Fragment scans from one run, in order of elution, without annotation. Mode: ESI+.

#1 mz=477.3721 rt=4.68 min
175.152/21,206.899/20,212.978/13,227.871/14,241.060/14,250.180/100,251.178/49,252.028/17,253.205/17,265.143/19,270.046/15,350.114/17,378.227/15,409.097/15,429.287/16,431.306/15,475.279/14,475.309/19

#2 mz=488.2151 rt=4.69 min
102.055/56,114.054/31,116.072/49,128.067/36,135.059/56,146.045/41,151.038/43,160.059/73,173.073/33,186.077/72,204.119/63,248.109/68,308.129/88,386.138/100,387.138/32,400.151/42,446.162/51,447.164/43

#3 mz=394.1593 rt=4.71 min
62.981/30,135.061/40,136.070/44,142.082/26,147.059/37,149.073/45,151.038/47,160.061/38,165.051/39,192.119/100,204.123/49,218.133/50,248.112/34,264.139/29,306.110/36,307.114/27,330.152/31,364.147/35

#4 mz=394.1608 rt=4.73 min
100.039/28,109.049/36,114.057/27,135.062/32,147.064/35,149.061/31,151.041/96,152.047/34,160.061/48,165.054/32,175.041/30,178.102/26,190.103/52,191.103/27,192.119/63,204.118/31,306.113/100,330.150/47

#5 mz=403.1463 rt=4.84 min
108.924/20,186.922/24,211.058/24,254.991/22,258.054/22,270.078/32,272.071/28,285.993/20,289.159/22,297.064/19,300.053/21,305.180/24,308.220/19,313.057/19,315.048/34,344.059/27,358.071/33,373.090/100

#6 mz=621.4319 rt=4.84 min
120.115/100,158.963/60,169.097/74,242.951/72,248.891/52,261.123/55,283.836/83,305.163/59,343.167/53,359.222/71,368.085/67,381.847/78,412.854/57,442.383/88,473.193/52,523.280/60,586.741/55,595.184/83

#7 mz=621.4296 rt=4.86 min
198.043/87,226.950/76,246.851/83,251.090/96,265.045/85,286.893/68,332.743/65,337.147/87,355.873/74,361.236/80,377.824/67,383.688/80,398.789/67,418.889/68,454.840/100,458.361/72,545.371/65,562.355/67

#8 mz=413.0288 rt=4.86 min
70.006/10,70.901/10,71.077/10,115.054/12,121.041/9,125.017/23,126.017/9,128.063/15,129.069/35,130.079/49,165.046/100,166.052/21,167.045/45,168.045/11,200.073/10,215.086/9,243.942/10,261.886/10

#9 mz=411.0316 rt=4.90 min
102.090/9,109.044/9,125.015/49,128.057/9,129.071/60,130.078/72,131.080/12,163.025/11,165.046/100,165.109/9,166.048/12,167.043/23,180.976/10,203.089/10,223.949/11,280.160/9,289.352/10,298.042/12

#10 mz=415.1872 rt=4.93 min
135.061/27,139.033/27,151.041/100,152.046/31,160.061/35,165.046/65,167.041/47,172.060/28,176.083/36,186.077/27,189.936/27,190.101/39,191.111/38,192.118/62,306.117/29,308.125/35,340.389/33,400.165/34

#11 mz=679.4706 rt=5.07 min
235.279/58,251.172/60,267.169/57,325.733/71,343.314/100,347.060/77,389.256/68,398.256/77,404.789/60,413.250/63,421.075/62,437.191/63,444.151/71,489.127/55,552.201/55,676.469/58,677.313/71,677.401/57

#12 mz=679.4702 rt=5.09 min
167.122/4,225.094/4,246.129/4,273.171/4,301.208/4,325.981/4,365.161/4,397.911/4,398.693/4,428.953/3,431.297/4,444.991/4,510.888/4,556.494/4,576.335/4,654.199/4,672.210/4,679.460/100

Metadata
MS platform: maXis
Preparation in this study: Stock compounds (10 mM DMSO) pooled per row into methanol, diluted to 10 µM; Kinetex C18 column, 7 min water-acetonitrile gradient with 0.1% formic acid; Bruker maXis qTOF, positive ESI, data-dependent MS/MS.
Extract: methanol
Run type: standard
Dose: 10 µM
Dataset: NIH Pharmacologically Active Library
